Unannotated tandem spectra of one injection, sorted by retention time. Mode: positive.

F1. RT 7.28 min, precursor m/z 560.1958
m/z	Int.
560.198	0.41
454.196	0.40
387.187	0.26
387.167	1.00
387.141	0.32
386.168	0.75
385.173	0.42
369.133	0.40
318.205	0.19
318.183	0.44
318.103	0.24
213.060	0.34
212.065	0.51
187.105	0.25

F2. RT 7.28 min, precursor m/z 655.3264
m/z	Int.
655.327	0.45
540.268	0.63
523.247	0.21
482.225	0.33
482.184	1.00
482.124	0.82
429.245	0.23
413.238	0.57
413.197	0.56
413.169	0.61
410.188	0.27
240.052	0.21
227.116	0.27
211.147	0.20

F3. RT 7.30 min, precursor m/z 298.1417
m/z	Int.
282.045	0.94
280.151	0.20
266.021	0.38
249.982	1.00
248.992	0.14
208.027	0.19
207.028	0.17
191.998	0.12
167.061	0.15
166.092	0.23
148.074	0.57
142.119	0.18
133.049	0.41
86.062	0.20

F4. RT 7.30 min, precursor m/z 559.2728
m/z	Int.
541.208	0.24
425.181	0.14
407.157	0.12
386.165	1.00
385.171	0.37
385.156	0.44
379.168	0.13
379.145	0.19
298.149	0.16
213.061	0.26
212.060	0.28
212.049	0.15
168.073	0.12
86.100	0.13

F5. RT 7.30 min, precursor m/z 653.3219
m/z	Int.
653.315	0.24
538.258	1.00
427.231	0.07
427.213	0.07
410.201	0.32
299.167	0.19
297.117	0.17
257.128	0.07
240.095	0.07
227.105	0.10
226.120	0.10
225.121	0.10
197.129	0.09
186.086	0.19

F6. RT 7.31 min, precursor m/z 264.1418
m/z	Int.
207.030	0.06
200.074	0.06
176.105	0.05
176.069	0.04
167.089	0.04
144.063	0.10
121.082	0.10
120.078	0.03
105.070	0.04
82.985	0.03
81.032	0.05
71.069	0.41
70.066	1.00

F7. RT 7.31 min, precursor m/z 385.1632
m/z	Int.
367.131	0.10
343.146	0.16
297.147	0.08
244.123	0.10
212.061	1.00
185.121	0.10
168.069	0.30
166.048	0.17
152.037	0.18
147.104	0.47
97.993	0.19
73.066	0.30
57.035	0.11
55.059	0.19

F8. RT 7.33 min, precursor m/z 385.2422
m/z	Int.
367.136	0.15
297.160	0.20
221.135	0.29
212.058	1.00
173.086	0.16
168.063	0.18
166.054	0.36
152.036	0.19
149.082	0.19
147.102	0.67
131.064	0.16
75.044	0.21
73.066	0.50
55.058	0.15

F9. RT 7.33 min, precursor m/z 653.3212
m/z	Int.
653.312	0.11
538.255	1.00
521.239	0.17
520.227	0.08
427.227	0.14
410.202	0.27
314.149	0.12
299.170	0.13
297.120	0.21
240.101	0.08
227.103	0.08
226.122	0.11
225.123	0.15
186.089	0.17

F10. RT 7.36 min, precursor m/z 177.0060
m/z	Int.
149.061	0.67
149.026	0.42
131.004	0.39
117.935	0.45
117.034	0.81
98.973	0.48
89.039	1.00
84.961	0.47
82.982	0.25
78.051	0.24
77.046	0.30
63.028	0.27
56.968	0.49
51.026	0.24

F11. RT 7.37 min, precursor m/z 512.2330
m/z	Int.
512.230	0.52
494.231	0.19
369.138	0.32
309.117	0.22
293.055	0.29
255.125	0.30
240.100	0.45
224.082	0.56
213.127	0.18
204.100	0.12
181.098	0.25
170.038	0.22
144.103	1.00
116.069	0.18

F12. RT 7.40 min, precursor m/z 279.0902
m/z	Int.
279.093	0.10
201.047	0.10
149.024	1.00
121.029	0.08
93.034	0.03
65.042	0.05

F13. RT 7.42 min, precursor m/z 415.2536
m/z	Int.
300.178	0.15
282.180	1.00
237.152	0.15
215.135	0.53
201.124	0.45
190.050	0.13
183.111	0.99
173.125	0.33
172.040	0.17
146.061	0.23
128.104	0.21
116.070	0.41
72.082	0.73
70.068	0.13

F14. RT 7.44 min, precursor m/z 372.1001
m/z	Int.
356.071	0.74
354.224	0.31
354.207	0.19
286.006	0.19
282.049	0.31
267.998	1.00
266.999	0.55
266.009	0.20
251.972	0.32
250.961	0.21
249.991	0.25
152.110	0.24
74.049	0.21
73.048	0.37

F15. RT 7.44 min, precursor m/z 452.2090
m/z	Int.
281.160	0.03
281.147	0.07
271.166	0.14
243.169	0.34
144.101	1.00
136.078	0.03
98.094	0.03
76.040	0.02
72.083	0.02
69.072	0.02

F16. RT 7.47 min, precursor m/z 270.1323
m/z	Int.
270.131	0.19
254.117	0.14
254.094	0.08
228.058	0.06
206.075	0.08
206.021	0.07
198.094	0.18
196.075	0.21
182.118	1.00
167.073	0.10
140.070	0.25
126.054	0.42
114.055	0.10
84.044	0.10

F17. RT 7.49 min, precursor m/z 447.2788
m/z	Int.
447.277	0.63
310.211	0.60
258.102	0.15
233.147	0.54
215.140	0.59
207.025	0.22
201.124	0.15
197.126	0.66
187.145	1.00
152.109	0.22
142.128	0.18
86.098	0.82
72.084	0.19
69.070	0.26

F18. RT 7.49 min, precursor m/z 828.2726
m/z	Int.
573.178	0.04
529.245	0.04
441.139	0.35
405.124	0.06
405.101	0.03
309.097	1.00
291.089	0.04
177.053	0.42
145.026	0.06

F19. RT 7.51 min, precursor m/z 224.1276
m/z	Int.
224.126	0.75
210.014	0.13
208.041	0.33
208.028	0.47
192.000	0.53
190.020	0.14
163.969	0.15
162.131	0.13
124.075	1.00
120.006	0.11
109.053	0.57
103.057	0.15
80.055	0.11
80.048	0.13

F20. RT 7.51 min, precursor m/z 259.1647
m/z	Int.
243.116	0.05
217.095	0.05
195.090	0.09
185.106	0.02
142.086	0.05
118.085	0.07
114.092	0.33
86.095	0.03
72.083	1.00
57.060	0.03
55.057	0.19

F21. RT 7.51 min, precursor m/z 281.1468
m/z	Int.
263.119	0.04
263.094	0.04
235.153	0.21
190.098	0.10
182.076	1.00
167.075	0.09
151.037	0.06
151.024	0.11
150.029	0.14
140.066	0.12
138.096	0.04
86.096	0.19
72.081	0.04

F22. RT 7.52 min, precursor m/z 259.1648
m/z	Int.
243.107	0.05
217.090	0.03
195.089	0.04
185.108	0.02
181.015	0.02
144.076	0.02
142.087	0.05
128.106	0.03
118.086	0.06
114.092	0.38
72.083	1.00
55.057	0.17

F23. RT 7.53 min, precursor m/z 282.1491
m/z	Int.
246.151	0.13
236.135	0.30
236.122	0.08
206.115	0.08
186.054	0.15
183.080	0.34
182.077	0.37
181.001	0.07
168.068	1.00
148.078	0.10
124.074	0.09
123.069	0.12
122.063	0.52
104.055	0.08

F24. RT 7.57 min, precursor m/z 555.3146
m/z	Int.
555.313	1.00
509.068	0.03
440.188	0.04
436.214	0.02
422.189	0.03
412.221	0.02
393.283	0.04
391.234	0.04
319.206	0.03
319.189	0.05
248.119	0.11
191.067	0.10
163.038	0.06
155.113	0.02

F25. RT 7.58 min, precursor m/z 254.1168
m/z	Int.
254.116	1.00
236.138	0.15
209.127	0.13
208.111	0.95
206.101	0.05
193.085	0.35
192.081	0.09
182.100	0.05
180.084	0.04
167.073	0.09
166.057	0.08
151.054	0.02
122.062	0.06
91.055	0.03

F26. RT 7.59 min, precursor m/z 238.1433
m/z	Int.
192.106	0.20
166.081	0.06
164.075	0.09
123.062	0.14
122.066	0.04
122.057	0.05
120.080	1.00
103.056	0.23
101.057	0.05
77.039	0.14
56.052	0.04
55.938	0.05
55.059	0.04
53.045	0.08

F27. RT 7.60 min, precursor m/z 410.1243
m/z	Int.
410.124	1.00
392.229	0.15
392.129	0.15
382.116	0.29
279.030	0.57
269.035	0.16
251.032	0.39
247.141	0.14
229.104	0.12
201.111	0.06
201.058	0.08
140.002	0.09
120.082	0.06
84.085	0.05

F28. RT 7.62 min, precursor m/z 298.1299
m/z	Int.
298.130	0.48
282.049	0.96
266.024	0.81
252.117	0.34
249.990	1.00
224.121	0.18
208.026	0.27
203.992	0.18
191.006	0.17
180.954	0.27
156.042	0.27
151.040	0.23
81.034	0.36
73.048	0.24

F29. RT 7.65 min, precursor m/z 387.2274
m/z	Int.
341.128	0.31
241.078	0.62
229.163	0.58
216.144	0.54
213.119	0.19
203.129	0.26
185.134	0.29
157.133	0.48
131.092	0.19
130.086	0.25
86.097	1.00
84.049	0.20
84.041	0.23
70.067	0.31

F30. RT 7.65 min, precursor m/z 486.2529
m/z	Int.
371.200	0.79
371.168	0.12
272.122	1.00
255.129	0.32
244.124	0.12
243.168	0.14
197.089	0.22
185.095	0.17
185.089	0.15
157.097	0.20
145.113	0.13
144.100	0.31
130.086	0.85
84.079	0.11

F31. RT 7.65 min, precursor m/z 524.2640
m/z	Int.
524.262	1.00
488.197	0.18
478.156	0.17
409.200	0.12
316.184	0.14
277.121	0.30
270.138	0.34
270.125	0.64
245.176	0.28
211.140	0.43
209.092	0.23
183.153	0.26
181.097	0.29
70.068	0.22

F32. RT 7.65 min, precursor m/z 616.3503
m/z	Int.
362.212	0.16
362.153	0.05
362.090	0.06
328.237	0.06
277.106	0.05
247.138	0.18
245.186	1.00
243.164	0.06
219.145	0.05
144.101	0.05
132.107	0.06
120.085	0.08
116.075	0.11
86.097	0.21

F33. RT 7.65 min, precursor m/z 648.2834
m/z	Int.
630.185	0.02
394.237	0.04
394.203	0.22
394.182	0.12
394.155	1.00
291.168	0.10
281.075	0.30
277.118	0.06
263.069	0.12
247.131	0.05
213.155	0.07
185.169	0.04
86.098	0.04
72.084	0.02

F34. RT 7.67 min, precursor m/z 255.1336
m/z	Int.
255.131	0.07
209.091	0.14
181.098	0.23
144.102	0.50
84.046	0.74
70.067	1.00
56.053	0.09

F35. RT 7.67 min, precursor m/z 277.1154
m/z	Int.
277.117	1.00
259.143	0.05
231.108	0.05
193.058	0.05
171.107	0.13
136.082	0.07
136.072	0.15
135.054	0.04
121.060	0.04
119.047	0.07
107.049	0.34
91.056	0.06
86.099	0.11
70.066	0.04

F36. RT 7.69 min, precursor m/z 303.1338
m/z	Int.
303.131	0.78
275.140	0.29
206.077	0.21
178.085	1.00
172.063	0.08
162.059	0.15
161.058	0.31
160.075	0.26
149.050	0.09
143.048	0.21
132.080	0.11
115.056	0.15
86.099	0.09
70.067	0.18

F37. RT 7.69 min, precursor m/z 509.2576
m/z	Int.
255.134	1.00
254.321	0.02
237.126	0.04
209.092	0.40
181.098	0.31
144.102	0.40
84.046	0.07
70.067	0.12

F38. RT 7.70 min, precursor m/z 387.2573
m/z	Int.
298.217	0.23
256.128	0.34
230.154	0.20
203.160	0.15
203.133	0.53
185.133	0.51
181.099	0.14
177.004	0.14
157.137	0.94
144.096	0.22
130.089	0.27
86.098	1.00
71.078	0.20
70.068	0.39

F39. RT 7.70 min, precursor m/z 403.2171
m/z	Int.
403.219	0.32
272.144	0.26
244.126	0.31
226.115	0.24
203.138	0.82
201.124	0.47
173.129	1.00
173.052	0.18
170.059	0.19
147.037	0.29
132.106	0.18
127.050	0.19
86.098	0.93
72.083	0.55

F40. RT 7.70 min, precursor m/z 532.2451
m/z	Int.
284.086	0.02
278.118	1.00
277.112	1.00
276.229	0.02
144.103	0.03

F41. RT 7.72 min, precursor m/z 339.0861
m/z	Int.
321.180	1.00
293.159	0.23
293.101	0.18
275.175	0.35
249.053	0.74
247.044	0.29
235.140	0.12
221.065	0.12
221.058	0.24
138.028	0.13
138.017	0.25
123.048	0.12
122.060	0.78
98.060	0.16

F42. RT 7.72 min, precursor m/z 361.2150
m/z	Int.
361.214	0.97
343.098	0.57
244.137	0.53
230.121	0.72
229.097	0.93
217.127	0.50
216.147	1.00
215.139	0.90
214.125	0.50
200.128	0.67
130.088	0.62
121.086	0.52
102.061	0.52
86.098	0.82

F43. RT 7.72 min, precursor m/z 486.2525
m/z	Int.
371.194	0.44
272.124	1.00
255.138	0.24
255.116	0.10
244.167	0.14
243.171	0.11
232.129	0.26
215.136	0.20
214.107	0.11
185.093	0.24
181.095	0.14
144.099	0.28
130.087	0.66
84.084	0.11

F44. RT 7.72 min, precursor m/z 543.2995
m/z	Int.
399.090	0.10
339.163	0.09
289.177	1.00
289.158	0.21
289.136	0.08
289.080	0.08
265.149	0.04
245.108	0.04
243.130	0.09
235.100	0.07
181.096	0.03
176.089	0.51
158.081	0.21
86.098	0.15

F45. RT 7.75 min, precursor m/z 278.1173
m/z	Int.
262.059	1.00
260.076	0.66
218.121	0.30
214.074	0.90
160.016	0.52
143.076	0.49
129.075	0.47
125.054	0.69
120.078	0.68
117.065	0.45
86.099	0.57
81.033	0.56
70.067	0.43
55.939	0.62

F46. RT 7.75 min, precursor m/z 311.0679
m/z	Int.
267.139	0.36
267.072	1.00
266.141	0.24
221.082	0.22
211.141	0.21
211.023	0.29
207.028	0.35
191.000	0.61
154.084	0.12
147.059	0.12
137.064	0.23
74.011	0.13
73.048	0.08
70.063	0.08

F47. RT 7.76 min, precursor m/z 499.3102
m/z	Int.
463.175	0.03
384.196	0.05
300.118	0.05
265.119	0.04
255.117	0.09
245.185	1.00
245.122	0.05
245.103	0.03
244.130	0.03
243.169	0.03
213.123	0.06
144.104	0.16
86.097	0.24
70.065	0.03

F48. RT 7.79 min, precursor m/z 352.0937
m/z	Int.
311.068	0.72
267.078	1.00
265.063	0.08
237.034	0.13
235.018	0.06
221.010	0.04
211.015	0.42
209.001	0.24
207.112	0.06
181.006	0.10
140.139	0.08
136.074	0.07
126.000	0.04
120.082	0.04

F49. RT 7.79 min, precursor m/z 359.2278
m/z	Int.
341.214	0.14
341.161	0.10
341.148	0.10
341.084	0.07
249.156	0.09
246.140	0.09
193.065	0.08
189.124	0.11
171.118	0.14
171.110	0.16
143.118	0.53
132.112	0.11
86.098	1.00
70.065	0.14

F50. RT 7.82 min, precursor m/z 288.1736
m/z	Int.
270.152	0.65
263.141	0.28
229.124	0.26
228.139	0.43
183.061	0.31
159.096	0.50
144.068	0.55
136.071	0.30
133.990	0.33
117.073	0.37
105.070	0.73
85.065	0.26
71.071	0.43
70.067	1.00

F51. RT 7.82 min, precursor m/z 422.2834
m/z	Int.
240.092	0.03
212.146	1.00
211.142	0.96
184.150	0.11
183.145	0.11
156.157	0.04
155.155	0.04
155.081	0.04
139.130	0.05
138.129	0.04
120.079	0.02
86.098	0.03
71.069	0.03
70.066	0.08

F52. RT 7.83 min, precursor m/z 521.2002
m/z	Int.
521.203	0.23
475.198	0.82
408.231	0.81
407.226	0.22
311.179	0.84
311.069	1.00
310.177	0.53
267.076	0.60
265.058	0.25
214.122	0.29
213.122	0.45
211.147	0.17
211.013	0.19
70.067	0.30

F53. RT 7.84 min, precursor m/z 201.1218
m/z	Int.
184.104	0.24
168.075	0.16
159.079	0.45
156.077	0.52
147.109	0.22
146.107	0.29
146.093	0.07
144.081	0.14
134.100	0.21
132.079	1.00
121.089	0.20
107.079	0.25
96.935	0.24
77.043	0.47

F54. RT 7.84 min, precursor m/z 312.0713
m/z	Int.
294.118	0.23
271.135	0.45
271.118	0.19
266.133	0.15
253.109	1.00
212.020	0.33
211.150	0.20
211.016	0.52
206.063	0.13
177.037	0.18
142.048	0.16
137.108	0.16
129.069	0.15
70.067	0.21

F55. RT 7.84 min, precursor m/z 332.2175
m/z	Int.
314.203	0.13
233.148	0.93
215.138	0.19
201.122	0.48
187.142	0.28
173.127	0.71
138.092	0.19
132.102	0.26
128.107	0.56
86.097	0.21
74.062	0.57
72.083	1.00
56.052	0.12
55.057	0.18

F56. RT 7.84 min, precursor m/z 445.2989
m/z	Int.
427.218	0.14
427.201	0.58
358.026	0.20
341.032	0.45
324.974	0.50
233.148	0.43
233.123	0.16
213.163	0.56
211.142	0.25
207.032	0.28
185.160	1.00
147.073	0.13
86.095	0.52
72.079	0.18

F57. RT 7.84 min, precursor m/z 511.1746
m/z	Int.
511.168	0.32
475.217	0.11
465.249	0.14
465.207	0.03
319.123	0.05
319.049	0.09
301.124	0.22
301.072	0.05
301.039	1.00
273.050	0.06
258.030	0.14
213.119	0.10
211.148	0.04
187.951	0.18

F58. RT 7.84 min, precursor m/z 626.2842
m/z	Int.
536.280	0.11
434.168	0.04
419.143	0.06
416.146	1.00
415.202	0.02
348.139	0.03
326.130	0.03
224.025	0.03
206.013	0.66
162.023	0.06
133.992	0.17

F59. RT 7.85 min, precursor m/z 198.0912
m/z	Int.
168.074	0.40
156.075	0.19
154.065	0.77
153.062	0.19
152.062	0.32
144.087	0.28
130.069	0.47
129.070	0.44
128.063	1.00
127.057	0.38
103.058	0.24
98.060	0.46
92.051	0.20
77.037	0.32

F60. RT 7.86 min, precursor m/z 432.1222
m/z	Int.
414.177	0.24
396.179	0.06
361.199	0.08
360.098	1.00
324.109	0.08
247.023	0.12
243.137	0.07
241.069	0.07
211.134	0.10
149.967	0.13
149.959	0.09
144.098	0.12
138.126	0.10
86.099	0.07

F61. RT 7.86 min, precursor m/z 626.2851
m/z	Int.
626.285	0.09
580.173	0.05
536.248	0.03
511.239	0.05
459.087	0.02
434.136	0.02
416.150	1.00
416.042	0.03
370.125	0.02
326.142	0.08
206.013	0.48
162.028	0.03
133.991	0.13

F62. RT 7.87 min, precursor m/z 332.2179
m/z	Int.
314.211	0.13
233.150	0.97
215.137	0.19
201.121	0.51
187.144	0.28
173.129	0.66
169.132	0.11
138.090	0.13
132.102	0.27
128.106	0.53
86.098	0.25
74.062	0.47
72.083	1.00
55.058	0.21

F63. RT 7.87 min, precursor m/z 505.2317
m/z	Int.
505.231	0.16
459.230	0.04
313.104	0.13
295.095	1.00
294.167	0.02
267.101	0.09
249.090	0.45
84.960	0.07

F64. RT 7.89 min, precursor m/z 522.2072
m/z	Int.
504.217	0.14
476.201	1.00
409.234	0.07
407.226	0.08
312.180	0.29
312.077	0.67
311.061	0.22
310.167	0.10
268.084	0.35
267.080	0.28
213.126	0.25
212.015	0.16
211.007	0.08
185.160	0.09

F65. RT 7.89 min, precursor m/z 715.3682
m/z	Int.
523.240	0.04
505.231	0.71
459.233	0.04
313.105	0.10
295.095	1.00
267.103	0.04
249.092	0.14

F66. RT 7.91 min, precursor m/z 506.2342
m/z	Int.
488.193	0.06
460.207	0.06
409.214	0.04
346.171	0.04
314.113	0.09
313.109	0.10
296.100	1.00
295.105	0.98
267.098	0.18
250.093	0.34
249.090	0.50
244.114	0.06
193.025	0.06
84.963	0.05

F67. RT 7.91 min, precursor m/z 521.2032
m/z	Int.
521.206	0.12
493.222	0.08
475.199	1.00
408.234	0.15
311.181	0.21
311.068	0.70
310.176	0.19
267.079	0.49
265.066	0.07
214.125	0.08
213.123	0.13
211.015	0.16
208.996	0.09
70.067	0.05

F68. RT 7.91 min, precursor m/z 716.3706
m/z	Int.
506.236	0.87
506.175	0.03
506.150	0.03
506.135	0.03
505.235	0.41
505.194	0.04
314.109	0.06
313.109	0.06
296.096	0.60
295.097	1.00
268.102	0.04
267.104	0.08
250.098	0.11
249.093	0.20

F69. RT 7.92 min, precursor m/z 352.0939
m/z	Int.
311.068	0.69
267.079	1.00
263.043	0.04
253.117	0.11
237.031	0.10
211.015	0.44
209.036	0.08
209.000	0.25
207.113	0.05
193.130	0.04
181.006	0.04
153.992	0.05
125.999	0.06
120.083	0.05

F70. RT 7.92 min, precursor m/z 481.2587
m/z	Int.
481.258	0.58
463.245	0.86
445.234	1.00
417.242	0.18
393.113	0.03
389.248	0.09
334.163	0.16
306.164	0.03
253.117	0.04
225.122	0.03
223.095	0.05
211.144	0.05
207.116	0.04
198.091	0.08

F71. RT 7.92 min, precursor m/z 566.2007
m/z	Int.
566.195	0.16
520.191	0.52
476.225	0.11
474.203	0.22
356.067	1.00
311.069	0.21
310.062	0.23
283.073	0.20
281.018	0.10
267.078	0.09
264.058	0.09
254.000	0.76
210.008	0.22
209.001	0.09

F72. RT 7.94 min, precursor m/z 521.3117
m/z	Int.
521.314	0.89
493.220	0.13
475.198	1.00
408.239	0.24
408.224	0.12
407.236	0.15
311.179	0.66
311.069	0.77
310.175	0.41
267.079	0.64
214.123	0.16
213.123	0.32
211.018	0.16
70.068	0.14

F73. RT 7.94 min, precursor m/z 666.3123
m/z	Int.
456.273	0.08
456.175	1.00
456.144	0.03
456.124	0.22
410.127	0.03
352.191	0.04
268.011	0.03
246.042	0.89
228.037	0.19

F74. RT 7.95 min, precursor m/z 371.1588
m/z	Int.
355.074	0.26
355.059	0.12
281.054	0.11
281.038	0.07
266.998	1.00
265.020	0.07
250.967	0.36
248.988	0.15
222.934	0.11
206.992	0.06
178.086	0.27
176.066	0.06
161.058	0.18
73.049	0.30

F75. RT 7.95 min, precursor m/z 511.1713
m/z	Int.
493.189	0.23
413.143	0.07
310.131	0.08
301.119	0.08
301.036	1.00
299.131	0.08
283.121	0.14
258.029	0.09
214.129	0.15
211.145	0.19
187.962	0.06
181.060	0.08
165.139	0.11
144.098	0.08

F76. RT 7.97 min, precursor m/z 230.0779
m/z	Int.
215.093	0.43
214.084	0.72
212.134	0.57
212.113	1.00
202.108	0.28
188.113	0.13
186.090	0.13
128.055	0.33
126.093	0.88
98.093	0.15
77.041	0.56
70.069	0.45
56.054	0.77
53.043	0.21

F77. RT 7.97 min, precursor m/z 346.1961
m/z	Int.
215.104	0.16
187.108	1.00
170.082	0.04
169.094	0.04
141.102	0.13
132.101	0.03
130.086	0.60
128.069	0.06
88.041	0.10
86.099	0.08
84.083	0.27
74.026	0.05
72.083	0.55
55.058	0.10

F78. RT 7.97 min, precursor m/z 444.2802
m/z	Int.
369.257	0.21
270.189	0.49
270.176	0.56
256.165	0.30
242.190	0.32
228.136	0.37
214.116	0.20
213.164	0.24
185.167	0.24
175.113	0.29
171.109	0.21
147.081	0.20
86.098	1.00
72.083	0.36

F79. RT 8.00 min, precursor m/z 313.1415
m/z	Int.
295.094	0.14
269.128	0.26
249.088	1.00
236.120	0.24
200.052	0.45
156.054	0.40
152.111	0.49
151.034	0.73
149.020	0.15
135.085	0.37
91.059	0.23
84.958	0.37
77.041	0.28
70.065	0.20

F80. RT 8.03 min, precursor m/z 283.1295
m/z	Int.
242.084	0.15
214.082	0.07
182.048	0.20
181.080	0.40
170.048	1.00
165.104	0.13
165.056	0.19
146.094	0.18
139.045	0.18
84.048	0.36
81.963	0.09
69.071	0.04
56.968	0.08

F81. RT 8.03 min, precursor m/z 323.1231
m/z	Int.
277.155	0.43
237.106	0.20
205.054	0.09
198.103	0.64
194.095	1.00
179.081	0.17
178.086	0.09
136.068	0.30
135.088	0.46
120.080	0.89
118.066	0.28
103.057	0.33
70.067	0.60
55.057	0.29

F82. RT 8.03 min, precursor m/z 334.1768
m/z	Int.
242.073	0.07
242.058	0.07
223.105	0.11
191.117	0.25
177.100	0.07
170.048	0.16
169.060	0.06
166.085	0.21
141.067	0.07
120.081	1.00
116.072	0.16
103.056	0.10
84.046	0.08
70.067	0.10

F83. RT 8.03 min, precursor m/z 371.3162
m/z	Int.
355.070	0.36
353.189	0.07
339.056	0.07
281.050	0.17
266.999	1.00
265.018	0.13
250.967	0.44
248.989	0.18
207.032	0.12
191.004	0.09
178.966	0.07
147.067	0.08
129.055	0.06
73.048	0.36

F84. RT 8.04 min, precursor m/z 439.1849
m/z	Int.
422.154	0.27
375.166	0.14
363.167	0.07
323.098	0.10
291.068	0.19
260.098	0.09
256.045	0.12
235.076	0.14
213.121	1.00
203.067	0.11
139.034	0.09
136.074	0.22
110.975	0.08
70.068	0.14

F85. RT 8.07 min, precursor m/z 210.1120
m/z	Int.
210.115	1.00
194.101	0.10
192.107	0.07
182.099	0.07
169.090	0.11
168.075	0.15
167.077	0.14
154.048	0.07
153.042	0.38
136.075	0.08
136.037	0.75
122.059	0.64
80.049	0.13
53.040	0.08

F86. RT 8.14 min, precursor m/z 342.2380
m/z	Int.
342.239	0.04
324.119	0.02
267.013	0.04
229.151	0.17
227.176	0.26
199.179	0.77
116.071	0.66
86.098	1.00
70.067	0.30
69.071	0.10

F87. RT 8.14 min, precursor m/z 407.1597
m/z	Int.
407.157	1.00
389.214	0.14
389.180	0.07
389.127	0.17
371.218	0.20
323.190	0.34
264.078	0.08
263.054	0.08
236.072	0.32
233.087	0.08
204.115	0.17
167.088	0.08
158.118	0.17
86.098	0.10

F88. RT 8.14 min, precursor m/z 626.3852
m/z	Int.
626.387	1.00
608.249	0.05
511.265	0.06
422.126	0.05
383.261	0.23
355.273	0.09
315.166	0.26
312.231	0.21
244.130	0.54
213.158	0.41
185.166	0.25
169.095	0.15
144.100	0.06
70.067	0.05

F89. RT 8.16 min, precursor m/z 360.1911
m/z	Int.
360.187	0.70
263.137	1.00
245.127	0.08
229.121	0.05
217.130	0.17
213.123	0.21
195.109	0.04
166.085	0.04
126.054	0.07
120.080	0.13
98.060	0.09
86.098	0.11
72.081	0.05
70.067	0.73

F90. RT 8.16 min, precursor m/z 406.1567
m/z	Int.
406.152	1.00
388.137	0.05
360.121	0.06
308.059	0.03
274.104	0.02
263.064	0.36
243.084	0.02
235.067	0.20
201.074	0.02
190.109	0.02
166.085	0.15
122.027	0.01
72.079	0.01

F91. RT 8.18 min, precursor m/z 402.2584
m/z	Int.
384.262	0.12
384.243	0.13
384.131	0.04
358.144	0.07
340.129	0.13
253.151	0.24
225.157	1.00
197.161	0.05
176.078	0.05
162.058	0.04
145.102	0.09
144.100	0.10
126.092	0.21
84.083	0.08

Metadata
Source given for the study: vinegar
Mass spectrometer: Agilent 5977B,  TripleTOF5600
Sample: material: commercial vinegar
Title: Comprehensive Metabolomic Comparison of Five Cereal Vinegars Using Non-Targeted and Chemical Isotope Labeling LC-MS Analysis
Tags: GC-MS, LC-MS
Accession: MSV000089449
